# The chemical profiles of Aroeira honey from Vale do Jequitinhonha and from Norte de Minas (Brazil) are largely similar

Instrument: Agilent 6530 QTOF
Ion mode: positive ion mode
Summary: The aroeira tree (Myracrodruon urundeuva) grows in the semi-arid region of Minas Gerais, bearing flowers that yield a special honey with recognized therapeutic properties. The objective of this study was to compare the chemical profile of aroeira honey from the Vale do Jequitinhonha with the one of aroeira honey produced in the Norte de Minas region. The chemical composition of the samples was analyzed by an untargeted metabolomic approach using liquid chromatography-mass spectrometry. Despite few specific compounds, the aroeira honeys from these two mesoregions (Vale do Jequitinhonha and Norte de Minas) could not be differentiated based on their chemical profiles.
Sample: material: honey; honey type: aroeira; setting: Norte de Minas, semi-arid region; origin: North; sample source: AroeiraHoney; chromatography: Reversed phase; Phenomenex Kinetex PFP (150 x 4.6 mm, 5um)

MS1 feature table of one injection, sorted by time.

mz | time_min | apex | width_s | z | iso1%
109.070 | 10.39 | 1.2e3 | 3 | - | -
263.087 | 10.39 | 1.0e3 | 3 | - | -
329.172 | 10.40 | 2.4e3 | 22 | - | -
214.107 | 10.40 | 2.2e3 | 4 | - | -
196.094 | 10.40 | 1.9e3 | 4 | - | -
167.033 | 10.40 | 1.2e3 | 8 | - | -
283.108 | 10.40 | 4.2e3 | 4 | - | -
265.100 | 10.40 | 1.0e3 | 7 | - | -
215.126 | 10.41 | 1.2e3 | 10 | - | -
269.130 | 10.41 | 1.0e3 | 3 | - | -
137.096 | 10.42 | 2.1e3 | 5 | - | -
121.100 | 10.43 | 2.8e3 | 8 | - | -
347.084 | 10.43 | 2.8e3 | 43 | - | -
165.127 | 10.43 | 2.6e3 | 4 | - | -
289.122 | 10.43 | 1.2e3 | 13 | - | -
120.081 | 10.44 | 3.7e3 | 5 | - | -
309.098 | 10.44 | 2.3e3 | 6 | - | -
365.110 | 10.44 | 1.4e3 | 9 | - | -
147.079 | 10.44 | 1.3e3 | 3 | - | -
111.043 | 10.44 | 1.3e3 | 5 | - | -
170.997 | 10.44 | 1.0e3 | 23 | - | -
207.099 | 10.45 | 2.4e3 | 4 | - | -
249.108 | 10.45 | 2.1e3 | 4 | - | -
389.173 | 10.45 | 1.3e3 | 4 | - | -
161.132 | 10.45 | 1.2e3 | 7 | - | -
267.062 | 10.46 | 3.1e3 | 30 | - | -
123.099 | 10.46 | 2.7e3 | 10 | - | -
138.088 | 10.46 | 1.6e3 | 6 | - | -
353.303 | 10.46 | 1.1e3 | 19 | - | -
151.075 | 10.46 | 1.0e3 | 9 | - | -
321.093 | 10.46 | 1.4e3 | 8 | - | -
139.074 | 10.46 | 1.4e3 | 10 | - | -
303.145 | 10.46 | 1.3e3 | 6 | - | -
189.127 | 10.47 | 3.1e3 | 8 | - | -
197.070 | 10.47 | 2.3e3 | 5 | - | -
520.333 | 10.47 | 1.7e3 | 4 | - | -
497.192 | 10.47 | 1.5e3 | 4 | - | -
235.026 | 10.47 | 1.4e3 | 6 | - | -
185.073 | 10.47 | 1.4e3 | 6 | - | -
167.036 | 10.47 | 1.4e3 | 6 | - | -
503.308 | 10.47 | 1.3e3 | 5 | - | -
371.155 | 10.48 | 2.5e3 | 7 | - | -
351.169 | 10.48 | 2.2e3 | 7 | 1 | 36
211.005 | 10.48 | 1.7e3 | 7 | - | -
264.100 | 10.48 | 1.6e3 | 2 | - | -
315.158 | 10.48 | 1.5e3 | 5 | - | -
313.174 | 10.48 | 1.4e3 | 14 | - | -
441.299 | 10.48 | 1.1e3 | 20 | - | -
183.092 | 10.49 | 4.6e3 | 8 | - | -
123.116 | 10.49 | 4.4e3 | 5 | - | -
343.170 | 10.49 | 3.1e3 | 5 | - | -
293.099 | 10.49 | 2.3e3 | 4 | - | -
388.132 | 10.49 | 1.7e3 | 24 | - | -
373.147 | 10.49 | 1.4e3 | 8 | - | -
291.112 | 10.49 | 1.2e3 | 4 | - | -
190.129 | 10.49 | 1.0e3 | 6 | - | -
263.126 | 10.50 | 2.6e3 | 5 | - | -
312.166 | 10.50 | 2.3e3 | 6 | - | -
229.015 | 10.50 | 2.3e3 | 6 | - | -
287.108 | 10.50 | 1.7e3 | 15 | - | -
365.095 | 10.50 | 1.6e3 | 4 | - | -
124.991 | 10.50 | 1.6e3 | 7 | - | -
387.139 | 10.50 | 1.6e3 | 4 | - | -
393.109 | 10.50 | 1.4e3 | 5 | - | -
303.117 | 10.50 | 1.1e3 | 6 | - | -
195.033 | 10.51 | 2.7e3 | 6 | - | -
317.118 | 10.51 | 1.4e3 | 14 | - | -
139.006 | 10.51 | 1.1e3 | 17 | - | -
214.045 | 10.51 | 1.3e3 | 5 | - | -
261.042 | 10.51 | 1.0e3 | 4 | - | -
138.090 | 10.52 | 1.7e3 | 6 | - | -
167.065 | 10.52 | 1.3e3 | 9 | - | -
200.061 | 10.53 | 1.8e3 | 7 | - | -
219.059 | 10.53 | 1.6e3 | 10 | - | -
383.135 | 10.53 | 1.0e3 | 5 | - | -
374.195 | 10.54 | 2.3e3 | 4 | - | -
125.096 | 10.54 | 2.0e3 | 6 | - | -
409.183 | 10.54 | 1.6e3 | 6 | - | -
377.214 | 10.54 | 1.1e3 | 7 | - | -
153.137 | 10.54 | 1.0e3 | 5 | - | -
209.154 | 10.56 | 2.9e3 | 5 | - | -
355.128 | 10.56 | 2.2e3 | 5 | - | -
249.147 | 10.56 | 2.1e3 | 4 | - | -
287.143 | 10.56 | 1.1e3 | 5 | - | -
197.049 | 10.56 | 2.9e3 | 5 | - | -
133.927 | 10.56 | 1.8e3 | 20 | - | -
146.059 | 10.56 | 1.3e3 | 8 | - | -
199.064 | 10.57 | 2.9e3 | 6 | - | -
167.036 | 10.57 | 1.4e3 | 7 | - | -
249.112 | 10.57 | 1.3e3 | 7 | - | -
131.085 | 10.57 | 1.1e3 | 6 | - | -
323.136 | 10.57 | 1.1e3 | 5 | - | -
155.070 | 10.58 | 1.8e3 | 7 | - | -
318.156 | 10.58 | 1.5e3 | 2 | - | -
311.103 | 10.58 | 1.2e3 | 4 | - | -
376.129 | 10.58 | 1.1e3 | 3 | - | -
217.105 | 10.59 | 2.0e3 | 7 | - | -
241.140 | 10.59 | 1.6e3 | 3 | - | -
311.107 | 10.59 | 1.3e3 | 6 | - | -
245.075 | 10.59 | 1.2e3 | 5 | - | -
